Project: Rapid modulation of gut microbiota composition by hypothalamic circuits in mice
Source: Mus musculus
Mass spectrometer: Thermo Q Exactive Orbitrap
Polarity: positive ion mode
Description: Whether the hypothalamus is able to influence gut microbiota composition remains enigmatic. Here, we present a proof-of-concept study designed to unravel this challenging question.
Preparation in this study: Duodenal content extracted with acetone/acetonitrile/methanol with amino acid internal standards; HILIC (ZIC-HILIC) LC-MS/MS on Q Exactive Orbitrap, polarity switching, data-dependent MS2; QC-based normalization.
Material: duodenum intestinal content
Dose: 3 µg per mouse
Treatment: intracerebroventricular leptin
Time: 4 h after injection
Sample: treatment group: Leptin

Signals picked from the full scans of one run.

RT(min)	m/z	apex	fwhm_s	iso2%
21.79	72.0808	9.3e5	35	-
21.79	132.0032	3.3e4	135	-
21.95	81.0479	5.9e4	29	-
22.00	83.0650	6.3e4	22	-
22.05	74.0965	1.8e6	197	-
22.05	144.9821	1.1e6	58	-
22.05	79.9897	5.6e5	48	-
22.05	83.0578	3.3e5	80	-
22.05	267.9625	3.1e4	148	-
22.11	114.0628	1.4e5	58	-
22.11	90.9766	1.2e5	351	-
22.11	81.0423	9.4e4	93	-
22.11	138.0429	3.8e4	80	-
22.11	224.1278	3.4e4	38	-
22.16	110.0600	8.7e4	142	-
22.27	76.0393	1.9e6	13	-
22.27	150.0583	1.2e6	58	-
22.27	94.0620	1.2e5	13	-
22.27	83.0556	6.4e4	32	-
22.27	134.1061	3.9e4	83	-
22.32	114.0733	4.3e4	77	-
22.32	538.5185	3.3e4	254	-
22.32	658.5391	3.1e4	38	-
22.37	174.1349	5.0e4	16	-
22.37	109.0761	3.1e4	51	-
22.53	121.0648	3.1e5	151	-
22.53	118.0662	1.3e5	22	-
22.53	215.1389	1.1e5	26	-
22.53	114.0993	5.7e4	42	-
22.53	210.9636	3.2e4	35	-
22.53	161.1283	3.2e4	51	-
22.53	144.1383	3.1e4	96	-
22.53	202.1437	3.1e4	48	-
22.59	209.9459	1.3e5	376	-
22.59	348.3103	6.3e4	396	-
22.59	154.9901	5.6e4	184	-
22.59	90.0941	4.1e4	45	-
22.59	223.9615	3.4e4	167	-
22.59	138.0549	3.4e4	508	-
22.59	240.9436	3.3e4	119	-
22.59	95.0634	3.1e4	51	-
22.59	140.1069	3.1e4	267	-
22.64	144.9821	1.3e6	51	-
22.64	104.0706	1.2e6	54	-
22.64	91.0583	9.5e5	13	-
22.64	122.0844	8.8e5	13	-
22.64	139.1190	7.7e5	13	-
22.64	124.1000	7.0e5	13	-
22.64	79.9898	6.1e5	74	-
22.64	61.0399	4.6e5	212	-
22.64	131.0814	2.2e5	13	-
22.64	91.0520	1.9e5	13	-
22.64	83.0811	1.4e5	38	-
22.64	117.0657	1.2e5	19	-
22.64	610.5401	1.1e5	762	-
22.64	638.5716	1.0e5	598	-
22.64	102.0662	9.2e4	16	-
22.64	132.0967	7.0e4	64	-
22.64	132.1068	6.9e4	22	-
22.64	396.3104	4.8e4	218	-
22.64	758.5672	3.2e4	42	-
22.69	116.1070	1.1e5	302	-
22.85	197.0008	3.9e5	647	-
22.91	150.0583	1.2e6	35	-
22.91	104.0706	9.0e5	51	-
22.91	239.6420	1.4e5	26	-
22.91	89.0791	4.8e4	518	-
22.91	478.2768	3.3e4	26	-
22.96	110.0600	9.3e4	54	-
23.01	141.1134	5.2e5	154	-
23.01	83.0803	1.2e5	80	-
23.01	178.1225	6.2e4	547	-
23.01	114.0984	5.8e4	257	-
23.01	142.9385	3.8e4	193	-
23.01	218.9810	3.7e4	109	-
23.01	393.2970	3.6e4	128	-
23.07	286.6916	1.2e5	29	-
23.07	142.9480	9.6e4	373	-
23.07	175.9542	7.2e4	260	-
23.07	135.0028	7.2e4	103	-
23.07	230.9148	3.5e4	109	-
23.07	486.2849	3.4e4	22	-
23.07	199.9172	3.4e4	183	-
23.07	95.0573	3.2e4	38	-
23.17	94.0620	1.5e5	13	-
23.23	83.0399	1.3e5	61	-
23.23	227.9254	4.2e4	55	-
23.23	95.0240	4.0e4	435	-
23.23	572.3761	3.7e4	26	-
23.39	158.9640	7.3e4	280	-
23.39	181.8993	3.7e4	112	-
23.55	254.6529	9.1e4	48	-
23.55	81.0648	3.4e4	39	-
23.60	83.0407	9.1e4	19	-
23.66	83.0811	1.2e5	39	-
23.66	493.2926	3.1e4	23	-
23.71	88.0757	9.5e5	849	-
23.71	124.1000	3.9e5	16	-
23.71	94.0620	2.1e5	13	-
23.71	69.0449	1.4e5	701	-
23.71	96.0443	1.4e5	631	-
23.71	91.0520	1.1e5	23	-
23.71	426.3209	5.7e4	103	-
23.71	77.0427	5.3e4	61	-
23.71	132.1069	4.4e4	39	-
23.71	172.1331	4.1e4	460	-
23.71	255.1547	4.1e4	23	-
23.71	179.1178	3.3e4	145	-
23.71	186.0761	3.2e4	64	-
23.76	61.0399	3.8e5	55	-
23.76	114.0731	4.2e4	116	-
23.82	79.9898	5.5e5	128	-
23.82	139.9879	1.8e5	67	-
23.82	181.0144	8.8e4	71	-
23.82	111.0202	3.3e4	19	-
23.82	165.0509	3.1e4	122	-
23.87	130.1590	8.4e5	77	-
23.87	74.0601	7.1e5	87	-
23.87	184.9855	5.2e5	61	37
23.87	114.0621	2.1e5	96	-
23.87	199.0012	2.1e5	58	-
23.87	226.0119	1.9e5	58	-
23.87	201.9756	1.5e5	67	-
23.87	110.0600	8.9e4	106	-
23.87	243.0020	8.8e4	64	-
23.87	200.9966	8.2e4	42	-
23.87	203.9711	7.0e4	64	-
23.87	238.0991	5.8e4	466	-
23.87	376.3411	4.4e4	167	-
23.87	131.5335	4.3e4	42	-
23.87	172.1524	4.3e4	483	-
23.87	215.9836	4.2e4	93	-
23.87	183.0098	4.0e4	35	-
23.87	114.0741	3.7e4	119	-
23.87	224.1280	3.5e4	96	-
23.87	307.2822	3.3e4	302	-
23.87	160.1080	3.0e4	193	-
23.92	104.0706	1.5e6	23	-
23.92	150.0583	1.2e6	45	-
23.92	125.0759	1.5e5	45	-
23.92	634.5402	1.3e5	794	-
23.92	372.3103	1.2e5	682	-
23.92	118.0661	9.7e4	13	-
23.92	662.5715	6.4e4	531	-
23.92	114.0997	6.3e4	93	-
23.92	152.0541	5.9e4	45	-
23.92	149.0743	5.8e4	90	-
23.92	121.0841	4.6e4	84	-
23.92	120.0948	3.7e4	71	-
23.92	130.0974	3.6e4	132	-
23.98	141.9833	8.8e4	61	-
23.98	81.0425	7.8e4	93	-
23.98	228.0074	7.0e4	35	-
23.98	611.5432	4.9e4	215	-
23.98	441.3401	3.5e4	45	-
24.03	292.2266	4.2e4	151	-
24.03	211.9463	3.4e4	55	-
24.09	136.0426	3.3e4	119	-
24.19	142.0612	4.0e4	106	-
24.19	227.1389	3.1e4	22	-
24.30	118.0662	7.4e4	26	-
24.35	144.9821	1.2e6	13	-
24.35	83.0630	4.0e5	74	-
24.35	90.0942	4.5e4	39	-
24.41	76.0393	7.3e5	13	-
24.41	114.0342	5.3e4	32	-
24.41	244.9976	3.7e4	83	-
24.41	132.0032	3.2e4	54	-
24.46	195.9935	5.0e4	80	-
24.51	144.9821	1.4e6	19	-
24.67	83.0406	1.1e5	26	-
24.73	61.0399	2.7e5	16	-
24.78	116.0706	1.9e6	74	-
24.78	83.0578	4.1e5	64	-
24.78	225.2072	1.2e5	58	-
24.78	420.3103	3.5e4	100	-
24.78	95.0572	3.3e4	38	-
24.89	227.1388	3.6e4	48	-
24.89	138.0429	3.5e4	356	-
24.94	74.0965	1.5e6	67	-
25.15	104.0706	1.3e6	93	-
25.15	74.0601	5.8e5	19	-
25.15	110.0600	6.6e4	202	-
25.15	118.0660	4.3e4	48	-
25.15	292.2268	3.4e4	38	-
25.15	231.1702	3.4e4	84	-
25.42	74.0601	5.5e5	103	-
25.42	81.0425	1.1e5	64	-
25.42	183.0877	3.3e4	412	-
25.47	144.9821	1.6e6	48	-
25.47	130.1590	7.5e5	202	-
25.47	115.0695	7.3e5	119	-
25.47	83.0629	3.6e5	32	-
25.47	83.0804	1.6e5	71	-
25.47	224.0115	1.3e5	218	-
25.47	83.0408	1.0e5	10	-
25.47	226.9360	5.0e4	164	-
25.47	388.3052	4.3e4	26	-
25.53	61.0399	3.1e5	51	-
25.53	199.9171	4.6e4	170	-
